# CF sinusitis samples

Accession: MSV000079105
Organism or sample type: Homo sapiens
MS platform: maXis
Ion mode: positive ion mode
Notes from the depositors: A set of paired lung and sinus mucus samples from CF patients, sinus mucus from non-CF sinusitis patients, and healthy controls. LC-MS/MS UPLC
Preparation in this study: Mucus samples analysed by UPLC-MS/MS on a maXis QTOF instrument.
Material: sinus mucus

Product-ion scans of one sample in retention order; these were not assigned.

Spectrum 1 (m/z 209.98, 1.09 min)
204.90 30
197.92 26
178.89 25
177.92 26
176.98 70
172.97 27
168.96 25
161.93 23
158.97 92
158.95 25
156.97 22
152.96 25
142.99 65
140.96 55
136.95 26
136.48 28
134.98 24
134.94 48
133.98 51
125.47 43
124.97 40
124.95 25
122.95 43
120.95 31
115.97 100
106.96 27
97.96 27
88.96 27

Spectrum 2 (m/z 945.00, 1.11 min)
945.02 100
943.36 17
929.65 36
927.47 46
858.64 90
843.70 74
792.68 58
786.69 54
758.96 70
756.69 72
731.70 35
641.63 67
535.25 70
468.53 29
60.99 59

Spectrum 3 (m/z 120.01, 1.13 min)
116.93 100
103.06 22

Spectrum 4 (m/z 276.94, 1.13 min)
266.95 20
261.91 21
254.88 20
251.93 30
249.91 21
248.93 22
246.91 20
243.95 20
242.92 20
241.94 22
234.95 30
232.90 19
229.91 24
222.93 23
215.44 23
212.92 29
209.93 21
200.96 36
194.91 22
190.42 20
182.07 19
180.95 22
177.91 27
175.39 22
174.90 26
162.94 21
144.91 21
134.94 100

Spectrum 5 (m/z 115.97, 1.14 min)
115.97 100
113.59 62
111.98 80
110.98 80
107.96 67
97.93 63
88.95 59

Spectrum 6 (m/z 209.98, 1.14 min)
194.91 23
186.96 21
185.94 25
176.98 71
174.98 25
174.91 24
172.97 21
170.97 24
170.92 24
158.97 71
153.02 22
145.98 22
145.95 25
143.98 26
143.43 23
142.98 93
142.96 22
140.96 58
133.98 100
124.97 73
122.95 49
116.93 28
115.97 77
109.88 25
107.46 32
106.96 46
97.96 21
88.95 43

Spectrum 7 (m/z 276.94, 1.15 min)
257.94 23
248.95 33
245.92 25
242.92 34
241.43 24
240.43 32
239.94 26
239.89 26
234.96 43
227.91 26
221.39 26
217.40 23
216.94 31
212.92 30
201.93 39
199.97 23
198.96 25
197.88 23
197.40 23
194.08 23
184.99 28
180.95 33
165.90 31
158.93 33
153.14 26
134.94 100
116.93 23
100.94 27

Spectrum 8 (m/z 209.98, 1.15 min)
200.95 20
194.91 23
192.96 25
180.01 22
176.98 68
172.97 50
168.93 22
163.97 22
158.97 38
156.96 36
150.96 35
148.93 22
143.98 25
140.96 32
136.95 22
134.94 81
133.98 100
125.47 19
124.97 41
122.95 39
116.93 37
116.47 20
115.97 59
107.46 23
106.96 24
101.35 19
97.96 39
88.96 24

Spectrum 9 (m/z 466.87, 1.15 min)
421.35 30
409.82 26
407.19 32
371.88 30
370.89 100
368.88 55
365.15 28
364.87 28
356.83 27
355.84 30
354.87 37
354.81 25
352.87 47
350.87 36
348.89 36
340.91 33
334.86 55
333.89 25
328.94 36
323.85 41
320.88 61
314.86 25
305.41 29
300.42 29
296.86 29
294.42 29
277.93 26
185.05 25

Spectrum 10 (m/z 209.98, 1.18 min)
202.45 23
190.95 22
178.92 21
176.98 75
173.47 20
166.94 23
163.97 23
158.97 36
154.96 24
145.95 24
145.49 22
142.98 100
140.96 20
136.95 23
134.94 53
134.48 28
133.98 89
125.48 21
124.97 90
122.95 76
120.95 33
119.02 20
116.93 43
115.97 95
107.96 23
106.96 80
89.45 20
88.95 63

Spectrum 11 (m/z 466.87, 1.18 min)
430.37 40
407.83 33
397.86 33
392.85 36
390.84 37
388.88 47
374.84 42
372.88 37
371.88 31
370.88 100
369.37 38
368.89 54
360.37 38
357.87 37
352.88 85
336.86 34
334.86 56
333.86 31
332.87 30
329.55 30
316.85 30
316.58 38
313.33 44
311.88 35
300.91 31
274.89 37
254.90 37
143.88 30

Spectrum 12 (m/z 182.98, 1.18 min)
176.99 28
169.93 23
169.89 27
169.04 22
168.97 32
156.97 27
154.95 21
148.94 26
143.48 37
142.98 86
138.95 23
136.94 22
134.94 59
133.98 96
130.96 25
128.91 26
125.98 34
124.97 73
122.06 21
116.93 25
115.97 32
107.46 27
106.96 100
101.95 51
98.46 27
97.96 23
89.46 26
88.95 32

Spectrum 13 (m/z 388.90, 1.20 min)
369.89 37
364.92 33
357.88 32
354.89 50
352.88 73
351.35 35
331.39 38
330.42 39
330.39 65
321.89 55
320.89 34
317.89 43
310.83 34
294.90 100
291.90 37
291.40 36
288.37 33
284.87 39
280.34 38
271.87 36
265.91 32
258.88 41
255.37 32
244.88 33
243.88 40
197.95 39
149.03 35
134.94 35

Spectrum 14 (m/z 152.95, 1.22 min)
152.96 26
138.19 6
137.33 10
136.11 23
134.94 53
124.02 13
121.03 23
118.93 28
118.19 10
117.93 18
116.93 100

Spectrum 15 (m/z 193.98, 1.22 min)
186.94 19
180.92 36
178.90 30
177.05 13
176.98 100
176.91 5
175.99 43
172.92 28
170.96 35
169.93 31
167.03 12
165.74 30
163.47 44
158.97 34
156.97 22
152.96 32
150.95 19
141.97 45
138.18 16
137.09 27
135.94 38
135.07 32
134.94 29
122.95 33
119.01 31
116.93 84
95.09 39
92.05 23

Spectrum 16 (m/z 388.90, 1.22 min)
354.37 48
350.88 100
341.23 46
336.89 49
334.86 47
330.92 54
329.51 51
326.42 61
325.09 52
321.40 49
319.87 55
312.38 46
304.37 59
300.40 52
294.91 49
294.85 51
294.37 55
293.87 57
285.87 57
251.91 54
248.89 51
244.35 57
231.95 57
224.91 50
216.88 50
149.04 55
133.98 62
116.93 54

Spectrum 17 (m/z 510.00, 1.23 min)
490.83 57
486.80 41
481.84 42
473.81 42
467.50 72
456.31 64
446.86 48
442.82 68
431.49 55
429.17 63
426.89 65
425.83 51
422.88 43
422.85 60
419.98 60
416.82 71
416.33 65
406.92 43
397.55 65
396.51 61
394.84 45
389.87 51
388.89 51
371.88 40
370.89 100
367.83 76
364.48 68
350.88 41

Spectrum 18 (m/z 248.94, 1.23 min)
239.94 54
230.93 76
222.95 50
217.94 50
216.95 42
210.93 49
206.92 45
205.92 62
201.53 43
200.92 46
195.91 78
194.95 46
194.91 43
192.51 50
191.94 54
189.97 60
189.94 50
185.90 46
183.44 53
182.94 42
180.88 51
178.92 100
164.92 44
158.93 64
155.92 54
147.92 51
128.96 54
97.99 53

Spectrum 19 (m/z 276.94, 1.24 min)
266.87 25
253.92 28
252.91 28
251.44 25
249.44 28
245.62 29
239.94 28
239.42 26
235.44 30
222.93 29
214.94 34
212.92 39
205.92 29
202.94 27
195.89 29
192.45 26
186.90 27
178.40 28
177.40 31
176.89 26
164.93 28
162.94 30
152.96 68
150.92 25
136.95 25
134.94 100
116.99 26
116.93 48

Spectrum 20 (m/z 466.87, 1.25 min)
435.87 44
416.86 47
394.82 48
393.23 48
390.85 47
388.89 64
386.96 47
386.90 43
374.36 46
373.16 51
370.89 54
369.90 62
368.89 91
366.87 52
366.34 43
356.36 48
352.87 64
336.86 83
334.86 100
333.88 43
332.87 42
317.86 45
315.83 58
315.37 65
304.90 47
299.18 51
292.90 52
289.23 51

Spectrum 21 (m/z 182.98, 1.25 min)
181.07 20
178.95 19
176.98 23
158.97 31
156.96 17
143.48 25
142.98 58
140.96 33
140.93 18
138.97 19
136.94 20
136.48 19
134.94 21
134.48 20
133.98 65
130.97 17
126.96 31
124.97 100
122.95 20
116.93 52
115.97 76
115.05 18
106.96 18
102.95 18
98.97 17
97.96 39
96.05 18
88.95 19

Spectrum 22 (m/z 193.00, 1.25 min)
178.92 38
176.98 100
167.00 10
158.97 35
156.96 42
153.97 26
150.97 10
140.97 21
140.95 34
138.97 31
137.96 63
135.97 18
134.95 74
130.91 30
124.95 11
122.95 79
120.92 36
117.80 34
116.93 85
115.94 45

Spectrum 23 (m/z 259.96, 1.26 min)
254.96 44
243.41 33
242.94 31
238.88 30
236.95 92
234.94 100
232.86 32
230.41 32
220.42 42
218.94 44
212.92 70
208.43 31
206.96 32
200.93 50
186.41 38
184.96 30
182.94 33
169.47 38
162.95 36
143.96 42
143.49 40
142.46 35
133.98 73
125.47 30
124.97 32
115.49 30
97.99 30
97.96 39

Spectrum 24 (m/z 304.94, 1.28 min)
272.89 52
271.93 42
270.93 55
268.91 42
265.91 41
263.90 100
260.99 63
260.91 43
259.90 45
258.94 44
255.04 43
254.85 43
251.92 40
248.94 69
238.89 42
233.90 42
231.93 42
230.93 60
226.91 45
226.88 43
215.43 50
209.87 67
202.95 39
195.91 39
186.40 47
180.90 39
168.93 44
141.11 49

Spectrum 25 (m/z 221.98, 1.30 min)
200.95 32
182.91 29
179.93 33
176.99 32
172.92 32
170.96 29
168.44 32
163.97 28
162.93 28
161.10 25
156.40 32
154.95 34
154.90 35
152.95 55
146.95 28
143.01 36
140.96 28
140.03 26
134.94 73
133.98 38
118.95 28
117.94 23
116.94 60
110.98 24
106.97 31
105.95 42
101.95 100
97.97 38

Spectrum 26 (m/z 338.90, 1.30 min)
326.88 52
326.73 46
323.89 48
317.94 53
313.20 58
308.92 48
302.87 46
300.90 48
299.89 46
297.43 50
295.19 47
292.90 47
290.89 50
278.94 47
277.05 62
272.88 46
271.39 53
269.94 55
260.88 53
259.87 54
254.87 49
252.94 56
252.41 46
251.91 100
246.41 54
245.96 45
226.91 46
226.03 49

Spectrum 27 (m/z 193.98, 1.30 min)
186.93 36
180.92 27
177.98 42
176.99 56
158.98 42
154.90 31
152.96 47
140.96 61
138.92 34
136.97 30
134.94 100
133.98 53
132.90 25
128.96 34
123.97 54
123.95 30
120.95 50
116.93 44
100.95 42
89.46 51

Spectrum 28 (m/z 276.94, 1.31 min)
270.91 30
263.43 26
253.42 25
238.92 25
237.95 25
233.92 23
219.92 21
206.43 23
203.92 23
201.45 25
195.41 23
194.91 22
189.89 30
188.92 46
184.40 25
183.92 66
180.95 22
162.92 23
156.97 23
154.96 23
152.95 38
137.97 21
135.94 57
134.94 100
133.98 27
132.90 24
116.93 22
101.95 23

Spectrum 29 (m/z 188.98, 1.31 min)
177.98 43
176.98 29
176.90 29
174.98 41
171.96 35
170.96 74
159.98 41
158.97 48
158.94 47
152.95 12
143.07 59
140.96 57
140.92 42
139.98 39
138.37 15
134.94 100
134.10 42
122.95 81
118.97 38
118.07 59
116.95 32
116.93 95
91.51 5

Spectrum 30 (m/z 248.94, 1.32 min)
248.95 56
243.96 50
238.41 52
230.93 78
224.96 49
213.92 49
211.94 45
203.91 49
201.44 46
194.91 76
192.91 46
192.46 62
191.95 52
191.43 56
189.53 52
185.57 49
181.92 55
180.95 54
180.50 58
179.91 58
173.96 52
168.95 57
162.94 100
156.42 55
142.03 47
134.94 48
125.47 53
116.93 50

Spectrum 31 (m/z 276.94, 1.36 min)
249.02 36
238.99 33
235.94 43
228.93 33
225.62 36
221.45 37
220.95 36
213.45 44
212.92 83
207.94 39
203.92 32
200.95 34
198.96 37
198.93 37
195.41 37
194.91 71
185.90 44
183.92 73
180.95 82
170.97 55
169.94 35
161.02 42
155.92 36
152.95 100
150.06 34
134.94 84
116.93 41
99.99 39

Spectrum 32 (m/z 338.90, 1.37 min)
329.88 53
323.23 52
322.90 51
320.91 84
320.39 56
318.23 76
314.93 75
300.91 65
299.91 56
289.90 64
285.89 62
281.08 60
280.88 55
278.90 87
276.95 51
274.90 64
272.43 55
270.93 60
269.92 75
261.14 57
254.87 60
253.60 59
244.93 62
243.53 64
242.90 54
233.28 62
206.90 100
204.41 68

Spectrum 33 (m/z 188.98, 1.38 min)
178.92 32
174.99 35
170.30 22
160.99 38
158.97 57
156.98 62
152.95 98
149.12 38
144.07 31
140.96 41
138.97 52
138.48 50
134.94 100
134.42 50
132.91 30
131.06 46
130.01 50
128.96 34
128.95 23
122.95 44
118.09 42
118.07 49
117.07 48
115.06 55
109.97 35
104.95 47
100.96 21
100.93 45

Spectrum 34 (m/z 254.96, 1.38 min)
254.97 63
252.95 54
250.39 49
249.94 51
240.94 43
236.95 100
234.95 40
231.43 42
223.96 45
222.94 49
218.94 89
216.94 54
212.91 43
205.93 49
202.92 68
201.45 39
198.92 71
191.94 46
185.03 43
183.91 90
182.93 38
165.90 44
165.48 40
156.97 41
135.98 38
134.94 40
121.03 41
119.07 38

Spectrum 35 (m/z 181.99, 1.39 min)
176.98 50
174.98 28
156.96 50
154.96 27
150.04 28
142.99 55
142.96 30
140.96 28
136.95 35
134.94 68
133.98 100
130.95 31
127.94 45
124.97 69
122.02 39
116.93 55
115.97 29
113.96 25
110.95 37
109.07 25
106.96 31
104.01 41
101.95 51
97.99 31
97.97 27
97.96 43
88.96 32
75.64 27

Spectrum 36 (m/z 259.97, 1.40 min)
254.96 76
236.95 100
235.95 56
234.94 44
230.93 41
220.94 39
219.93 46
218.94 95
218.88 40
216.93 49
213.95 44
212.92 73
206.89 50
199.99 80
198.92 67
196.92 41
172.42 42
167.96 40
165.98 48
157.45 60
156.96 41
143.48 45
133.98 49
124.97 44
108.96 42
106.96 90
97.96 42
84.96 52

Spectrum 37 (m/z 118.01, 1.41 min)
118.06 98
117.93 90
100.99 89
99.93 100
98.96 58
97.99 68
53.09 10

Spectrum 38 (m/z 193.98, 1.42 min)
191.94 7
182.94 34
176.98 47
174.98 24
172.96 31
171.12 18
169.44 30
168.97 26
166.98 32
160.91 23
158.97 32
156.97 32
152.95 53
150.96 32
142.90 25
136.95 28
136.61 21
134.94 42
134.01 19
133.98 28
128.96 11
127.01 28
122.95 34
118.94 21
118.58 16
117.93 25
116.93 100
97.00 20

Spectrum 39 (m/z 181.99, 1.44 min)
176.99 20
172.97 18
170.97 23
163.97 21
152.95 18
145.95 20
142.94 25
140.96 22
139.06 20
136.91 16
134.95 21
133.98 51
133.01 17
130.97 17
127.48 28
124.97 36
124.92 18
120.98 24
117.93 18
116.93 64
115.97 15
113.96 20
106.96 40
101.95 100
100.93 18
97.97 21
97.96 22
88.95 20

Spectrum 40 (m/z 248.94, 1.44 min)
238.94 36
231.94 37
230.93 80
226.96 38
218.94 30
214.95 32
201.44 43
200.95 31
197.44 36
193.93 33
191.94 51
187.07 34
184.93 33
183.94 38
183.44 34
181.42 35
178.93 49
176.96 30
175.93 32
173.96 33
173.93 31
164.93 100
163.03 33
152.95 55
140.96 40
132.93 31
118.94 33
116.93 62

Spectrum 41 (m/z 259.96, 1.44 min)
254.96 57
250.94 46
247.42 41
242.43 41
236.95 100
234.94 52
232.95 43
231.93 51
225.92 40
218.94 65
216.93 60
198.92 59
194.96 50
176.94 40
176.13 53
174.96 46
168.94 39
154.96 42
142.98 46
138.97 48
134.94 45
133.98 52
124.97 87
116.93 43
106.97 46
98.99 42
98.46 41
97.96 44

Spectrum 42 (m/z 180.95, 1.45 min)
178.98 45
178.94 46
176.98 44
176.90 46
170.96 40
166.93 37
162.94 42
158.97 78
156.96 41
152.95 73
150.95 46
147.02 48
146.97 45
142.99 44
142.07 44
136.98 55
134.94 40
133.97 59
128.94 43
124.97 46
122.95 38
122.02 52
116.93 100
113.96 45
107.09 41
100.94 40
97.97 70
95.08 45

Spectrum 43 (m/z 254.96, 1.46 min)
249.45 30
248.95 31
239.94 62
236.95 57
235.94 30
234.94 72
232.93 34
218.93 47
216.94 62
213.92 27
210.92 29
206.40 28
201.93 44
199.93 34
198.93 39
198.93 40
198.92 100
193.94 28
187.91 27
185.93 31
177.91 45
177.90 30
177.40 33
176.99 27
165.90 30
158.93 53
140.92 33
136.00 27

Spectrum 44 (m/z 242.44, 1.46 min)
239.94 19
230.93 100
225.99 28
223.44 22
222.95 30
219.45 24
216.92 22
213.94 19
211.99 31
211.91 34
208.94 29
207.95 24
198.97 29
196.93 19
194.95 28
192.95 33
180.96 36
176.90 23
173.93 26
172.92 31
172.12 24
170.93 22
168.05 30
164.97 22
150.96 25
144.00 24
143.95 32
115.98 20

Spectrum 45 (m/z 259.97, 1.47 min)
254.96 36
254.88 32
236.95 37
234.95 35
232.96 33
230.93 29
224.44 32
222.94 29
219.93 30
216.93 51
215.94 29
212.92 33
200.93 62
198.92 66
193.98 37
190.43 31
182.92 30
176.98 31
170.91 40
169.66 30
152.93 31
151.05 34
134.98 32
133.98 35
125.97 58
124.03 29
115.97 100
106.96 42

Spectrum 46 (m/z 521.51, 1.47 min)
508.50 53
501.80 40
498.50 100
489.51 47
480.48 47
454.95 50
442.49 45
439.79 51
426.84 42
426.39 40
418.35 55
416.84 41
406.90 49
404.67 50
404.53 42
403.34 52
400.84 59
399.82 49
399.31 52
397.87 42
397.15 50
390.92 43
388.90 52
380.93 51
378.48 43
377.85 46
361.29 41
330.93 43

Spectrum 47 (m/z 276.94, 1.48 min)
274.89 41
261.90 36
255.89 39
254.97 40
252.92 38
249.49 41
239.93 38
234.95 42
231.93 42
227.90 39
221.94 42
212.93 39
208.44 40
200.95 42
198.96 56
195.41 40
194.91 36
182.94 42
182.91 35
172.96 48
170.96 61
163.41 43
156.42 37
152.95 93
140.92 37
134.94 100
116.93 73
101.95 62

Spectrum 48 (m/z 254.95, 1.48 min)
254.88 20
252.95 22
239.94 33
236.95 100
235.95 18
234.94 30
231.93 19
230.93 39
221.93 22
218.94 50
216.93 24
209.95 18
204.92 20
203.92 20
200.95 18
200.92 47
199.93 23
198.92 33
194.91 22
191.94 18
188.06 18
185.90 34
173.93 17
168.91 17
167.92 43
156.43 18
152.95 24
135.50 18

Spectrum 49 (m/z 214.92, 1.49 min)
193.95 34
190.93 39
176.90 32
164.96 37
160.91 35
158.97 34
158.93 34
156.97 35
153.97 45
147.94 48
147.92 33
144.98 33
143.48 37
142.99 43
141.07 68
140.96 34
134.98 36
134.94 100
133.98 44
132.90 80
131.93 32
126.97 35
124.96 33
123.00 38
116.97 38
106.96 39
97.96 41
90.94 33

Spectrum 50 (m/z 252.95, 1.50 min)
252.96 23
240.94 48
239.89 24
236.95 73
235.96 24
234.95 100
231.44 25
221.93 25
218.94 53
216.93 35
208.42 26
203.92 24
201.92 27
200.92 88
199.92 32
198.92 68
183.91 38
176.90 47
172.98 31
167.92 33
164.92 24
163.96 23
158.93 22
146.97 22
143.46 28
138.90 23
133.98 26
121.45 24

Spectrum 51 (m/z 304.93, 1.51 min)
296.92 44
282.39 50
270.92 49
263.91 100
262.93 44
261.92 45
254.90 47
249.43 45
248.94 42
245.90 68
244.92 45
242.90 56
238.41 47
235.40 42
233.90 48
230.93 67
222.93 42
222.84 44
221.93 58
212.92 89
212.36 52
210.07 46
204.93 46
200.93 54
194.91 70
169.44 45
168.94 41
116.94 43
